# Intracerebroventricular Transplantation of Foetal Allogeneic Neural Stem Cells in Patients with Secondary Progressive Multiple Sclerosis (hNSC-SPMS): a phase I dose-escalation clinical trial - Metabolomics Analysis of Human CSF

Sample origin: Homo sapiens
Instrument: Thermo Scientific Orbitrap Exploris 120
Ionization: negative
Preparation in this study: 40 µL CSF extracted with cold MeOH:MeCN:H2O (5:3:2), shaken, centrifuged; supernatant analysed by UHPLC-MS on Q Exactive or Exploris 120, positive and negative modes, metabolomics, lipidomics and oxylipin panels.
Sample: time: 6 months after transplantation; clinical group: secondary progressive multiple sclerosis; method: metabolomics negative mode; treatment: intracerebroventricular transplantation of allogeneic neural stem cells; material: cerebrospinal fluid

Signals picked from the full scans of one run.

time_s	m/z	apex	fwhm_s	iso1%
118	158.9098	8.4e4	6	-
118	361.0625	7.3e4	2	-
118	235.0647	1.8e5	1	-
118	261.0804	9.6e4	5	-
118	287.0444	1.3e6	1	-
118	421.2233	7.4e5	1	-
118	126.9647	6.5e5	1	-
118	297.1196	4.7e5	11	-
118	227.7936	4.2e5	9	-
118	150.9888	3.8e5	1	-
118	393.1717	3.2e5	1	31
118	369.1273	2.9e5	1	-
118	226.9869	2.9e5	1	-
118	379.1561	2.8e5	1	-
118	302.0591	2.0e5	2	-
118	105.9549	1.4e5	6	-
118	303.0570	1.4e5	2	-
118	329.2334	1.2e5	2	-
118	396.1462	1.0e5	1	-
118	212.1292	9.8e4	1	-
118	115.0037	9.0e4	9	-
118	230.7663	7.6e4	6	-
118	222.1248	1.4e6	12	10
118	279.1636	7.0e5	1	14
118	223.0204	1.3e5	4	-
118	371.1245	1.1e5	1	-
118	307.1551	6.6e4	1	-
119	299.0265	1.0e6	1	-
119	237.0984	9.6e5	11	-
119	136.8632	5.8e5	5	-
119	167.8366	2.9e5	2	-
119	271.8877	2.5e5	9	-
119	300.0256	1.7e5	1	-
119	445.2962	1.4e5	1	-
119	463.1127	1.3e5	18	-
119	171.1391	1.2e5	19	-
119	359.1868	1.0e5	4	-
119	99.0451	6.8e4	6	-
119	305.2156	9.4e5	1	-
119	161.1004	8.9e5	7	-
119	80.9168	4.6e5	2	-
119	310.7333	3.6e5	6	-
119	257.1758	3.4e5	3	-
119	269.8894	3.1e5	10	-
119	227.1652	1.5e5	2	-
119	227.2017	1.1e5	8	-
119	239.0952	7.3e4	6	-
119	334.7779	6.9e4	5	-
119	229.7910	6.8e4	5	-
119	253.0753	2.0e5	2	-
119	216.8304	1.9e5	6	-
119	171.8319	9.8e4	2	-
119	156.0666	8.6e4	3	-
119	149.9447	3.6e5	5	-
119	182.9549	2.9e5	11	-
119	179.0563	2.4e5	4	-
119	332.1738	1.5e5	1	-
119	114.9363	1.2e5	6	-
119	337.1844	1.0e5	2	-
119	273.8858	8.5e4	5	-
120	180.9568	6.2e5	10	-
120	314.7289	5.6e5	6	11
120	212.8347	5.6e5	7	-
120	199.1340	4.9e5	3	12
120	407.1873	3.0e5	1	24
120	383.1428	2.3e5	1	-
120	136.9669	2.1e5	10	-
120	239.0233	1.1e5	1	-
120	138.0197	1.1e5	1	-
120	158.9105	1.0e5	6	-
120	269.1758	1.0e5	5	-
120	162.1037	9.1e4	5	-
120	149.0608	1.3e6	1	12
120	421.2266	1.1e6	1	-
120	397.2265	9.6e5	1	-
120	312.7311	6.3e5	6	-
120	150.0019	4.1e5	2	-
120	238.8774	2.3e5	6	-
120	236.8792	2.2e5	6	-
120	80.0016	7.0e4	7	-
120	441.2528	4.1e5	1	-
120	323.1900	3.1e5	1	-
120	125.8991	2.2e5	11	-
120	168.0302	1.9e5	1	-
120	371.0839	7.7e4	8	-
121	318.0361	1.1e6	1	-
121	147.9465	6.7e5	10	-
121	261.0984	6.5e5	1	-
121	275.1140	5.7e5	2	13
121	178.0768	5.4e5	1	-
121	214.8329	4.9e5	8	-
121	354.0125	3.7e5	1	-
121	380.0326	3.5e5	1	-
121	365.0392	2.7e5	1	-
121	485.2799	2.3e5	1	-
121	805.3806	2.0e5	1	81
121	415.2339	1.6e5	2	-
121	269.2122	1.0e5	3	-
121	431.0322	8.9e4	2	-
121	343.2125	1.1e6	2	28
121	355.0106	8.9e5	1	-
121	319.0339	7.8e5	1	-
121	378.0569	6.3e5	1	-
121	364.0414	3.5e5	1	-
121	321.1196	2.6e5	3	-
121	399.0400	2.3e5	1	-
121	347.0110	1.9e5	1	-
121	244.9974	1.2e5	1	-
121	389.1816	1.1e5	2	-
121	172.9580	9.8e4	1	-
121	291.1601	9.7e4	2	-
121	819.3846	9.5e4	2	155
121	211.1339	8.2e4	6	-
121	375.1802	7.4e4	1	-
121	89.9410	7.3e4	4	-
121	301.0057	1.3e6	1	-
121	445.2961	2.9e5	1	32
121	722.3525	2.6e5	1	-
121	409.2362	2.4e5	1	-
121	403.1968	2.4e5	2	-
121	303.0026	1.9e5	1	-
121	313.0422	1.8e5	2	-
121	336.7758	9.1e4	6	-
121	143.0212	8.6e4	9	-
121	282.9951	6.8e4	2	-
121	219.1027	6.7e4	5	-
121	207.1058	7.6e5	2	-
121	179.9858	3.6e5	1	-
121	125.9003	3.3e5	13	-
121	103.9567	2.5e5	7	-
121	421.2030	2.1e5	1	-
121	397.1585	1.7e5	1	-
121	152.0354	1.3e5	4	-
121	358.9934	9.5e4	2	-
121	255.1602	9.1e4	6	-
122	708.3487	9.3e5	1	89
122	237.0440	4.8e5	2	-
122	307.1945	4.7e5	6	16
122	335.1173	2.7e5	2	-
122	138.9651	1.2e5	7	-
122	417.1556	9.3e4	2	-
122	367.0296	7.9e4	4	-
122	131.0350	6.8e4	9	-
122	337.2056	9.5e5	1	-
122	300.0256	5.5e5	2	11
122	335.1353	3.8e5	2	-
122	259.1191	3.1e5	1	-
122	285.1708	2.4e5	1	-
122	277.1297	2.2e5	1	-
122	303.0570	1.5e5	2	-
122	820.6066	7.9e4	8	-
122	455.2674	6.6e4	2	-
122	301.0601	1.4e6	1	-
122	270.2075	5.3e5	1	-
122	277.1445	4.2e5	1	-
122	256.2363	2.3e5	16	-
122	225.0319	2.2e5	1	-
122	302.0592	2.1e5	1	-
122	167.0201	2.1e5	1	-
122	127.8973	1.5e5	7	-
122	316.0798	1.2e5	2	-
122	435.2516	1.0e5	1	-
122	427.0325	4.3e5	2	26
122	329.2882	3.6e5	9	22
122	391.0558	2.0e5	2	-
122	522.1374	1.1e5	5	-
122	455.0493	8.7e4	2	-
123	417.2107	6.1e5	1	25
123	429.1801	2.8e5	8	25
123	311.1173	2.4e5	9	-
123	357.1227	2.4e5	7	-
123	158.0612	2.4e5	1	-
123	175.0764	2.0e5	3	-
123	284.2676	1.5e5	7	-
123	454.0514	7.4e4	3	-
123	118.0160	7.1e4	2	-
123	163.0765	9.5e5	1	10
123	869.6752	1.6e5	5	-
123	243.1602	1.3e5	1	-
123	669.1205	1.2e5	5	-
123	832.6072	1.0e5	5	-
123	368.2653	9.4e4	6	-
123	412.1706	6.7e4	6	-
123	275.1141	1.3e6	1	12
123	215.1653	9.7e5	1	8
123	321.2106	4.7e5	1	-
123	316.0746	3.8e5	1	22
123	167.8367	3.5e5	2	-
123	317.0727	3.2e5	1	-
123	227.1653	2.9e5	1	-
123	871.6909	2.5e5	5	45
123	283.0494	1.9e5	2	-
123	171.8314	1.5e5	3	-
123	191.0713	1.5e5	2	-
123	433.0121	1.4e5	4	-
123	265.0934	1.2e5	2	-
123	471.2631	7.5e4	2	-
124	255.0546	1.0e6	1	-
124	357.0138	5.4e5	3	26
124	226.0248	2.9e5	1	-
124	411.0011	1.7e5	1	-
124	593.1224	1.5e5	10	-
124	211.1272	1.3e5	4	-
124	227.0221	1.1e5	2	-
124	917.4780	9.9e4	4	147
124	445.1383	9.8e4	6	-
124	408.2684	9.5e4	5	-
124	469.2824	2.5e5	4	-
124	306.0308	2.1e5	1	-
124	870.6785	9.0e4	6	-
124	285.2072	9.0e4	6	-
124	383.0451	8.7e4	1	-
124	503.1081	7.9e4	3	-
124	282.9950	7.0e4	2	-
124	444.1982	7.0e4	4	-
124	307.0284	6.8e4	1	-
124	305.0315	1.0e6	1	-
124	352.0331	8.9e5	2	13
124	291.0159	8.7e5	1	-
124	92.9280	2.7e5	15	-
124	177.0558	2.5e5	2	-
124	397.0606	1.9e5	2	-
124	94.9251	1.8e5	10	-
124	371.0658	1.4e5	1	-
124	329.2334	1.3e5	2	-
124	490.2807	1.3e5	2	-
124	83.0251	1.2e5	3	-
124	526.2031	6.7e4	5	-
124	237.1496	1.0e6	2	21
124	401.3021	9.6e5	1	25
124	229.1809	6.8e5	1	-
124	156.9123	4.6e5	8	-
124	417.3222	4.3e5	13	-
124	120.0316	3.4e5	71	-
124	249.8405	2.9e5	4	-
124	744.1400	1.6e5	4	-
125	305.0671	8.8e5	1	-
125	237.0440	5.5e5	1	-
125	283.1916	1.5e5	2	-
125	392.3174	1.1e5	4	-
125	164.9286	9.9e4	3	-
125	241.1810	9.1e4	4	-
125	255.0546	1.4e6	1	5
125	341.0437	6.2e5	1	-
125	271.1915	5.3e5	1	-
125	379.0502	5.0e5	2	27
125	378.0532	4.6e5	2	-
125	355.0282	2.2e5	2	-
125	65.0145	2.1e5	3	-
125	429.0504	1.7e5	2	-
125	301.0476	1.5e5	2	-
125	381.1954	1.4e5	2	-
125	118.9269	1.3e5	6	-
125	361.2780	1.2e5	6	-
125	387.2936	9.6e4	3	-
125	122.9513	8.0e4	3	-
125	319.1403	7.9e4	1	-
125	283.2643	8.5e5	18	-
125	301.0057	8.2e5	1	-
125	213.1496	6.6e5	2	15
125	80.9169	4.9e5	6	-
125	215.0514	2.5e5	1	-
125	256.0542	1.7e5	1	-
125	158.9105	1.7e5	4	-
125	241.2173	1.4e5	9	-
125	302.0052	1.4e5	1	-
125	426.1871	1.3e5	2	-
125	451.0227	1.3e5	1	-
125	98.9068	1.2e5	4	-
125	431.2277	1.2e5	2	-
125	471.2640	1.1e5	2	-
125	219.1027	1.1e5	1	-
125	745.1378	1.1e5	4	-
125	447.0639	1.0e5	3	-
125	803.1963	1.0e5	7	-
125	173.8290	1.0e5	3	-
125	160.9076	9.8e4	4	-
125	470.2868	8.8e4	1	-
125	216.8538	8.5e4	3	-
125	459.1369	8.2e4	2	-
125	185.1547	7.7e4	5	-
125	501.1106	6.8e4	5	-
125	361.0632	1.3e6	2	22
125	367.2153	5.0e5	6	-
125	375.0787	4.2e5	1	-
125	306.1968	3.6e5	6	-
125	146.9660	2.7e5	10	-
125	357.2282	2.5e5	2	-
125	136.8917	2.3e5	2	-
125	743.1391	1.9e5	3	-
125	818.5918	1.6e5	6	62
125	352.2017	1.5e5	5	-
125	155.1078	1.3e5	2	-
125	511.3589	1.2e5	3	-
125	533.3519	1.1e5	4	-
125	287.2228	9.2e4	3	-
125	161.9137	8.6e4	2	-
125	427.1820	8.6e4	2	-
125	810.5287	7.2e4	3	-
125	118.0159	6.8e4	1	-
125	256.8464	6.8e4	2	-
126	245.8450	6.9e5	4	-
126	167.8367	5.8e5	3	-
126	672.1002	4.6e5	2	-
126	673.0978	3.3e5	2	-
126	300.0256	2.8e5	1	-
126	390.2947	2.7e5	8	-
126	171.8319	2.1e5	3	-
126	205.0869	2.0e5	1	-
126	467.2322	1.6e5	3	-
126	201.9061	1.4e5	4	-
126	68.9958	1.3e5	3	-
126	155.8742	1.1e5	5	-
126	497.1287	9.8e4	5	-
126	135.8948	9.3e4	1	-
126	598.0991	9.0e4	3	-
126	449.0435	8.8e4	1	-
126	843.6595	8.5e4	5	-
126	451.2915	8.3e4	5	-
126	729.1419	7.9e4	5	-
126	594.1228	7.6e4	7	-
126	549.2899	7.3e4	5	-
126	391.3150	1.2e6	5	-
126	341.1740	8.6e5	5	-
126	247.8430	8.0e5	10	-
126	391.0737	8.0e5	1	-
126	157.1234	6.6e5	1	-
126	306.2013	6.2e5	6	-
126	367.2618	5.3e5	5	-
126	519.3908	5.2e5	2	36
126	417.3405	5.1e5	5	-
126	371.1383	5.0e5	8	-
126	445.2390	4.8e5	5	25
126	446.1705	4.4e5	2	-
126	352.2064	4.1e5	2	-
126	846.6227	4.1e5	6	51
126	189.0921	4.0e5	1	-
126	383.1748	3.8e5	8	-
126	534.4095	3.1e5	4	-
126	473.4031	2.4e5	1	-
126	917.4796	2.2e5	1	93
126	509.3621	2.2e5	4	-
126	449.2946	2.0e5	5	-
126	465.3075	1.5e5	2	-
126	893.1560	1.4e5	2	88
126	112.9880	1.4e5	3	-
126	160.9355	1.3e5	2	-
126	701.5944	9.8e4	2	-
126	158.9391	9.7e4	4	-
126	261.9846	8.8e4	15	-
126	248.0800	8.5e4	7	-
126	435.2781	8.0e4	5	-
126	587.3395	8.0e4	2	-
126	655.1591	7.8e4	9	-
126	521.2199	7.0e4	2	-
126	797.1262	6.9e4	3	-
126	421.2993	6.6e4	3	-
126	343.1710	3.8e5	2	-
126	392.3094	3.7e5	5	-
126	444.2455	2.7e5	5	-
126	177.0921	2.5e5	2	-
126	454.2744	2.0e5	5	-
126	473.3852	1.6e5	2	-
126	367.2225	1.5e5	2	-
126	444.1417	1.4e5	3	-
126	419.2834	1.3e5	5	-
126	593.3734	1.1e5	2	-
127	127.0013	1.1e6	5	-
127	167.0377	1.5e6	2	-
127	357.0136	1.5e6	2	-
127	126.9647	1.0e6	10	-
127	545.2646	9.0e5	2	-
127	242.0383	1.2e6	1	-
127	150.0092	1.0e6	2	-
127	300.9814	1.0e6	2	-
127	136.8632	8.0e5	8	-
128	597.0984	7.3e5	5	-
128	316.0571	1.3e6	1	-
128	366.2221	1.3e6	7	-
128	361.0631	1.3e6	1	-
128	286.0646	1.2e6	2	-
128	673.0970	6.0e5	4	-
128	383.1746	6.3e5	7	-
128	169.8336	3.9e5	8	-
128	167.8367	6.2e5	9	-
128	443.1414	5.3e5	7	-
128	433.0119	3.5e5	1	-
128	180.9567	3.3e5	2	-
128	229.1808	2.0e5	1	-
128	174.8872	1.9e5	1	-
129	366.2221	1.4e6	2	-
129	263.0596	8.4e5	1	-
129	156.9123	3.6e5	7	-
129	377.2992	3.5e5	2	-
129	449.0609	3.1e5	4	-
129	685.1515	2.3e5	3	-
129	352.2015	2.1e5	1	-
129	269.8893	1.1e5	1	-
129	357.0137	1.2e6	2	25
129	134.8946	1.1e6	2	-
